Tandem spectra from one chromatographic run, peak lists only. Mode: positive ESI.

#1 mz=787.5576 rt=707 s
LARGE (over 33%):
117.0954, 157.1272, 175.1367, 233.1787, 388.2433, 389.2530, 409.2668, 417.2690, 447.2909, 467.3131, 475.3092, 496.3372, 504.8314, 505.3344, 679.4583, 737.5057, 740.1742, 740.5102

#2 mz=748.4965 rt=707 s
LARGE (over 33%):
725.5003, 725.8343, 726.1686, 726.5030
MEDIUM (8 to 33%):
726.8328
SMALL (up to 8%):
727.1748, 744.8406, 745.1777, 745.5067

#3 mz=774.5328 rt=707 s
LARGE (over 33%):
774.5326
MEDIUM (8 to 33%):
725.5020, 725.8340, 726.1683
SMALL (up to 8%):
117.0955, 409.2700, 424.2802, 438.2885, 447.2964, 453.2938, 467.3107, 467.8182, 482.3161, 511.3407, 540.3585, 726.5027, 737.5065, 767.5099

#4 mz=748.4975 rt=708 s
LARGE (over 33%):
725.5003, 725.8338, 726.1692, 726.5031
MEDIUM (8 to 33%):
726.8383, 744.8375, 745.1777, 745.5167
SMALL (up to 8%):
727.1739

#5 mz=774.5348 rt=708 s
LARGE (over 33%):
774.5334
MEDIUM (8 to 33%):
725.5002, 725.8361, 726.1698
SMALL (up to 8%):
117.0952, 395.2561, 409.2666, 424.2738, 438.2937, 447.2958, 467.3120, 482.3146, 496.3326, 621.4236, 679.4599, 726.5035, 737.5016, 767.5147

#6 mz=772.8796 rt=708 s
LARGE (over 33%):
725.5023, 725.8326, 726.1695
MEDIUM (8 to 33%):
117.0963, 233.1766, 389.2569, 395.2539, 409.2684, 438.2898, 453.2971, 467.3136, 482.3181, 496.3326, 505.3370, 511.3415, 726.4959, 737.5023, 767.5130

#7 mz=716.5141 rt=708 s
LARGE (over 33%):
117.0967, 409.2709, 438.2917, 447.2946, 467.3117, 496.3322, 525.3525, 714.4762, 714.7291, 714.9790
MEDIUM (8 to 33%):
175.1373, 380.2497, 389.2529, 505.3378, 554.3728, 563.3807, 621.4213, 679.4634

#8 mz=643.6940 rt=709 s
LARGE (over 33%):
460.3019, 640.4084, 640.9086, 641.4195
MEDIUM (8 to 33%):
133.0912, 438.2905, 446.2834, 453.2986, 461.2904, 467.3119, 489.3279, 511.3338, 525.3584, 526.3513, 548.8665, 554.3839, 641.6830, 641.9372

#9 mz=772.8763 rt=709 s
LARGE (over 33%):
117.0952, 175.1367, 395.2530, 453.2955, 467.3060, 482.3130, 496.3326, 511.3383, 679.4606, 725.4962, 725.8318, 726.1646, 737.4996
MEDIUM (8 to 33%):
226.9530, 389.2495, 424.2732, 447.2896, 496.8364

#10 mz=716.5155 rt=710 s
LARGE (over 33%):
117.0950, 409.2686, 438.2880, 447.2930, 467.3098, 714.4730, 714.7261, 714.9761
MEDIUM (8 to 33%):
175.1367, 351.2271, 380.2467, 389.2471, 467.8094, 496.3294, 505.3320, 525.3549, 621.4145, 679.4589

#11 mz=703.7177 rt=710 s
LARGE (over 33%):
703.7181
MEDIUM (8 to 33%):
117.0944, 133.0886, 226.9541, 431.2749
SMALL (up to 8%):
175.1359, 233.1775, 373.2289, 417.2639, 438.2864, 439.2789, 446.2922, 505.3214, 512.3200, 518.3344, 679.4559, 700.2141, 700.4685

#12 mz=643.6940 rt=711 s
LARGE (over 33%):
396.2414, 432.2676, 438.2903, 447.2950, 467.3088, 482.3199, 525.3537, 541.3474, 554.3718, 640.4111, 640.9128, 641.4145
MEDIUM (8 to 33%):
489.3297, 518.3516, 547.3652, 583.8986, 628.4109, 641.9392

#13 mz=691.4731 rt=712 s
LARGE (over 33%):
216.9255, 226.9537, 688.9561, 689.2128, 689.4543, 689.7087
MEDIUM (8 to 33%):
87.0497, 117.0947, 233.1796, 424.2752, 453.2890, 526.3438, 533.3453, 540.3591, 583.3878, 613.4073, 655.9417, 671.4480

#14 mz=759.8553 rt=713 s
LARGE (over 33%):
759.8555
SMALL (up to 8%):
117.0943, 175.1378, 409.2676, 431.2803, 433.2760, 438.2891, 460.3021, 467.3107, 489.3220, 496.3328, 518.3470, 547.3596, 621.4188, 737.5013, 740.1702, 740.5092, 740.8444

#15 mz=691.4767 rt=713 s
LARGE (over 33%):
117.0948, 175.1366, 226.9552, 497.3250, 533.3455, 688.9662, 689.2109, 689.4541
MEDIUM (8 to 33%):
157.1245, 233.1817, 389.2499, 446.2893, 447.2954, 453.3004, 461.2956, 504.3257, 525.3572, 555.3614

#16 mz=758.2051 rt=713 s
LARGE (over 33%):
117.0957, 375.2376, 402.2612, 409.2688, 431.2820, 433.2749, 460.3004, 467.3098, 489.3194, 496.3264, 505.3374, 518.3389, 737.5051, 740.1688, 740.5146, 754.5129, 755.1903, 756.5026

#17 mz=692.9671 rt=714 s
LARGE (over 33%):
692.9644
MEDIUM (8 to 33%):
117.0962, 226.9553, 511.3396, 691.4637
SMALL (up to 8%):
157.1263, 438.2905, 446.2887, 453.2921, 496.3312, 504.3349, 562.3696, 583.3946, 584.3854, 621.4088, 681.4614, 689.4667, 690.4570

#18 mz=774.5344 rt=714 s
LARGE (over 33%):
774.5334
SMALL (up to 8%):
99.0859, 117.0951, 409.2707, 419.2621, 424.2770, 438.2905, 453.2934, 467.3108, 482.3151, 496.3329, 511.3358, 525.3530, 540.3589, 725.5021, 725.8339, 726.1695, 737.4996

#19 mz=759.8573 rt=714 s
LARGE (over 33%):
759.8579
SMALL (up to 8%):
117.0958, 157.1257, 175.1366, 389.2512, 402.2620, 431.2826, 438.2909, 460.3026, 467.3110, 489.3250, 496.3337, 518.3501, 547.3663, 679.4604, 723.4861, 737.5015, 740.5060

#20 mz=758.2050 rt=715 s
LARGE (over 33%):
117.0954, 175.1357, 373.2420, 389.2523, 409.2682, 431.2817, 438.2950, 447.2936, 460.3034, 467.3095, 489.3237, 496.3321, 547.3696, 563.3760, 621.4196, 679.4621, 737.5005, 756.4927

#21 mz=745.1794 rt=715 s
LARGE (over 33%):
725.5002, 725.8345, 745.1813
MEDIUM (8 to 33%):
409.2721, 438.2913, 447.2951, 467.3112, 496.3319, 726.1684, 726.5038
SMALL (up to 8%):
186.1275, 380.2480, 389.2540, 438.7940, 505.3394, 525.3525, 679.4595, 737.5017

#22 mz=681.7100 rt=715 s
LARGE (over 33%):
681.7095
MEDIUM (8 to 33%):
678.2050, 678.4556
SMALL (up to 8%):
99.0864, 117.0960, 175.1351, 388.2413, 424.2748, 461.2959, 475.3048, 526.3441, 533.3522, 540.3578, 548.3552, 555.3643, 613.4086, 678.4065, 679.4647

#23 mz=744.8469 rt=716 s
LARGE (over 33%):
744.8484
MEDIUM (8 to 33%):
409.2722, 438.2927, 447.2952, 467.3126, 496.3344, 725.5042, 725.8362, 726.1713, 726.5027
SMALL (up to 8%):
117.0963, 380.2479, 389.2549, 505.3366, 525.3535, 621.4191, 679.4637, 737.5038

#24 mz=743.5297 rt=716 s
LARGE (over 33%):
467.3150, 725.5005, 725.8391, 726.1672, 740.1780, 740.5094, 740.8453
MEDIUM (8 to 33%):
117.0961, 380.2493, 409.2733, 438.2928, 447.2970, 496.3330, 525.3544, 621.4219, 679.4662, 737.4986, 741.1799

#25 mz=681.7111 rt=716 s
LARGE (over 33%):
681.7106
SMALL (up to 8%):
89.0653, 133.0907, 175.1377, 177.1131, 388.2484, 395.2532, 410.2602, 446.2897, 453.3011, 468.3016, 475.3131, 504.3349, 526.3488, 577.3795, 678.2062, 678.4584, 678.7059

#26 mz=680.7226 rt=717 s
LARGE (over 33%):
226.9555, 417.2654, 453.2973, 677.4101, 677.9559, 678.2080, 678.4239
MEDIUM (8 to 33%):
99.0856, 425.2718, 432.2686, 468.3036, 475.3103, 489.3211, 497.3221, 519.3414, 526.3417, 533.8483, 677.7086

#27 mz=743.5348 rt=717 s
LARGE (over 33%):
117.0965, 409.2718, 438.2921, 447.2964, 467.3150, 496.3324, 505.3387, 525.3550, 554.3747, 563.3780, 679.4659, 725.5031, 725.8364, 726.1724, 737.5077, 740.1796, 740.5106, 740.8492

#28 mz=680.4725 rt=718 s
LARGE (over 33%):
388.2515, 424.2784, 511.3423, 677.4131, 677.9600, 678.4162, 678.4592, 680.4658
MEDIUM (8 to 33%):
117.0933, 175.1388, 417.2691, 431.2826, 438.2888, 468.3093, 497.3235, 512.3289, 569.3781, 678.2066

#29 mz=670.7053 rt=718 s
LARGE (over 33%):
670.7060
MEDIUM (8 to 33%):
667.2003, 667.4576, 667.6966
SMALL (up to 8%):
226.9564, 395.2598, 410.2586, 417.2703, 432.2766, 453.3027, 533.3618, 540.3605, 548.3572, 555.3710, 569.8813, 620.4179, 656.4482, 668.2091

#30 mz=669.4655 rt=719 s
LARGE (over 33%):
158.9711, 226.9554, 665.9677, 666.2126, 666.4601, 666.7125, 666.9545, 667.2017, 667.4512, 667.7099
MEDIUM (8 to 33%):
87.0505, 117.0956, 410.2604, 496.3318, 540.3510, 569.3853, 613.4108, 656.4506

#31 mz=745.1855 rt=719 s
LARGE (over 33%):
745.1853
MEDIUM (8 to 33%):
438.2936
SMALL (up to 8%):
117.0963, 380.2524, 389.2545, 409.2720, 447.2966, 467.3136, 496.3349, 505.3372, 525.3568, 554.3763, 563.3784, 621.4207, 679.4653, 725.5045, 725.8380, 737.5074

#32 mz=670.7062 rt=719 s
LARGE (over 33%):
670.7064
MEDIUM (8 to 33%):
667.4483
SMALL (up to 8%):
226.9560, 381.2431, 417.2693, 446.2902, 447.2879, 468.3030, 504.3352, 511.3370, 526.3435, 548.3604, 555.3646, 562.3708, 569.3803, 584.3895, 667.2086, 667.6953

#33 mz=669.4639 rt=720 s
LARGE (over 33%):
117.0964, 158.9690, 226.9554, 417.2696, 666.2072, 666.4572, 666.7082, 666.9583, 667.2026, 667.4520, 667.6997
MEDIUM (8 to 33%):
468.3011, 504.3315, 511.3347, 533.3545, 562.3729, 656.4463, 667.7969

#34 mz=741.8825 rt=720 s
LARGE (over 33%):
380.2508, 389.2549, 409.2712, 438.2917, 447.2965, 467.3134, 467.8142, 496.3342, 496.8351, 505.3384, 525.3533, 554.3743, 563.3814, 583.3989, 621.4194, 679.4653, 737.5057, 740.2513

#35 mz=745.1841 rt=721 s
LARGE (over 33%):
745.1831
MEDIUM (8 to 33%):
438.2903
SMALL (up to 8%):
117.0956, 380.2486, 409.2700, 438.7917, 447.2953, 467.3119, 467.8145, 496.3336, 496.8352, 505.3370, 525.3557, 554.3743, 563.3784, 621.4194, 679.4619, 737.5037

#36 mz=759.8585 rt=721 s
LARGE (over 33%):
759.8590
SMALL (up to 8%):
117.0960, 175.1377, 373.2419, 409.2686, 431.2827, 433.2819, 438.2910, 460.3034, 467.3142, 489.3264, 491.3187, 496.3311, 518.3462, 525.3539, 554.3771, 723.4844, 737.5041

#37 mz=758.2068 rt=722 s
LARGE (over 33%):
117.0959, 175.1367, 389.2531, 402.2618, 431.2822, 438.2911, 447.2928, 460.3060, 467.3111, 489.3252, 496.3338, 518.3474, 525.3535, 549.3663, 563.3798, 679.4622, 723.4907, 737.5049

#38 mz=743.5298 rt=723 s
LARGE (over 33%):
117.0959, 175.1365, 380.2489, 389.2537, 409.2677, 438.2893, 438.7919, 447.2948, 467.3106, 467.8127, 496.3304, 505.3360, 525.3528, 554.3721, 563.3779, 621.4184, 679.4623, 737.5049

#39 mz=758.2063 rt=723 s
LARGE (over 33%):
117.0959, 175.1377, 389.2523, 402.2611, 409.2668, 431.2814, 433.2776, 438.2911, 447.2930, 460.3032, 467.3138, 489.3255, 491.3207, 496.3351, 518.3463, 547.3640, 679.4587, 737.5029

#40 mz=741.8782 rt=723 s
LARGE (over 33%):
117.0958, 175.1363, 380.2479, 389.2522, 409.2689, 438.2907, 438.7938, 447.2934, 467.3127, 496.3315, 505.3351, 525.3530, 525.8538, 554.3735, 563.3761, 621.4197, 679.4598, 737.5031

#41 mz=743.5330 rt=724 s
LARGE (over 33%):
117.0962, 380.2497, 389.2536, 409.2712, 438.2926, 438.7934, 447.2969, 467.3136, 467.8160, 496.3334, 505.3375, 525.3553, 554.3762, 563.3802, 583.3958, 621.4210, 679.4639, 737.5059

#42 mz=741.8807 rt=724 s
LARGE (over 33%):
117.0963, 175.1380, 380.2495, 389.2543, 409.2705, 438.2912, 438.7917, 447.2968, 467.3139, 467.8138, 496.3342, 505.3378, 525.3544, 554.3754, 563.3773, 621.4211, 679.4626, 737.5054

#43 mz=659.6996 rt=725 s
LARGE (over 33%):
659.6978
SMALL (up to 8%):
99.0873, 175.1363, 410.2594, 446.2867, 447.2959, 468.3015, 497.3287, 511.3418, 518.3480, 526.3499, 533.3549, 584.3885, 591.3927, 598.4088, 656.1942, 656.4506, 656.6863

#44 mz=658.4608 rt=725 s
LARGE (over 33%):
117.0956, 175.1360, 405.2551, 410.2700, 431.2850, 482.3229, 496.3369, 505.3394, 511.3389, 533.3546, 540.3581, 555.3680, 569.8802, 599.3878, 655.9431, 656.1974, 656.4465, 656.6954

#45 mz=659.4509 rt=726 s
LARGE (over 33%):
659.4458
MEDIUM (8 to 33%):
656.4441
SMALL (up to 8%):
117.0966, 226.9564, 417.2660, 439.2794, 446.2931, 447.2924, 475.3162, 482.3186, 504.3291, 511.3428, 518.3426, 540.3612, 555.3649, 621.4260, 655.9427, 656.1942

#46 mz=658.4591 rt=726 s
LARGE (over 33%):
117.0966, 395.2546, 409.2723, 424.2716, 431.2836, 439.2869, 447.3004, 496.3350, 504.3299, 554.3781, 555.3677, 569.3859, 591.3909, 651.4326, 655.9385, 656.1939, 656.4520, 656.9462

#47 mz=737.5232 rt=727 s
LARGE (over 33%):
117.0964, 157.1276, 175.1372, 186.1287, 233.1798, 380.2485, 389.2540, 409.2730, 438.2939, 447.2957, 467.3145, 496.3342, 505.3376, 525.3582, 554.3752, 563.3801, 621.4224, 679.4658

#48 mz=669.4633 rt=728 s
LARGE (over 33%):
117.0958, 175.1365, 226.9546, 409.2709, 409.7727, 438.2893, 447.2929, 453.2928, 496.3294, 505.3292, 525.3578, 554.3751, 639.4016, 665.9563, 666.2097, 666.4548, 666.7086, 667.4498

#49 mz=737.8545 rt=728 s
LARGE (over 33%):
117.0956, 157.1266, 175.1375, 186.1291, 233.1783, 380.2495, 389.2535, 409.2701, 438.2907, 447.2955, 467.3113, 496.3333, 505.3369, 525.3548, 554.3762, 563.3801, 621.4214, 679.4635

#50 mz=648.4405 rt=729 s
LARGE (over 33%):
648.4398
MEDIUM (8 to 33%):
645.1841, 645.4319
SMALL (up to 8%):
99.0858, 117.0952, 175.1381, 402.2651, 409.2686, 431.2792, 433.2770, 453.2948, 475.3120, 496.8367, 518.3469, 525.8504, 644.9283, 645.6938, 646.4301

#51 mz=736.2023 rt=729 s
LARGE (over 33%):
115.0792, 117.0958, 175.1363, 380.2501, 389.2505, 409.2685, 438.2904, 447.2952, 467.3133, 467.8119, 496.3328, 496.8336, 505.3358, 525.3533, 554.3744, 563.3756, 621.4173, 679.4629

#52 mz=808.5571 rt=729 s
LARGE (over 33%):
808.5551
SMALL (up to 8%):
99.0857, 117.0953, 157.1274, 175.1367, 388.2461, 389.2540, 409.2684, 417.2657, 446.2856, 475.3107, 496.3319, 504.3281, 505.3344, 525.3573, 533.3537, 737.5005, 795.5432

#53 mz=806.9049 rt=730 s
LARGE (over 33%):
115.0798, 117.0962, 157.1254, 175.1374, 186.1287, 388.2453, 405.2485, 417.2638, 446.2874, 446.7888, 447.2903, 463.2892, 475.3095, 496.3329, 504.3334, 562.3698, 621.4240, 679.4608

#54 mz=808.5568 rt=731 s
LARGE (over 33%):
808.5567
SMALL (up to 8%):
117.0962, 157.1250, 175.1365, 389.2536, 417.2664, 438.2925, 446.2883, 447.2947, 467.3111, 475.3108, 496.3335, 504.3297, 525.3548, 533.3519, 562.3721, 591.3955, 795.5372

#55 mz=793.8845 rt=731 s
LARGE (over 33%):
793.8810
MEDIUM (8 to 33%):
745.1823, 745.5153
SMALL (up to 8%):
117.0959, 186.1284, 409.2720, 424.2772, 438.2919, 453.2953, 467.3124, 482.3164, 496.3349, 511.3392, 554.3691, 563.3776, 569.8821, 737.5092, 744.8487

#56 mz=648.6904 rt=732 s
LARGE (over 33%):
648.6917
MEDIUM (8 to 33%):
645.1815
SMALL (up to 8%):
226.9556, 389.2516, 402.2605, 405.2581, 431.2805, 447.2978, 460.3082, 475.3138, 482.3141, 490.8215, 540.3646, 554.3777, 598.4065, 612.9124, 634.4353, 645.6846

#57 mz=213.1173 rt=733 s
LARGE (over 33%):
213.1176
MEDIUM (8 to 33%):
173.0994
SMALL (up to 8%):
146.0898, 198.0966

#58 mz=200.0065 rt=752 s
LARGE (over 33%):
158.9793, 176.9903
MEDIUM (8 to 33%):
122.9576, 140.9661, 174.9932, 195.0001
SMALL (up to 8%):
84.9675, 138.9736, 150.9658, 156.9843, 177.9908, 186.9462

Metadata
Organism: Mus musculus
MS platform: impact
Health: healthy
Method: LC-MS C18 positive ESI, maXis Impact
Treatment: uninfected control
Latitude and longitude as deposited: 32.84 N, 117.26 W
Extract: 50% methanol
Time: day 64 post-infection
Infection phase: post
Material: feces
Accession: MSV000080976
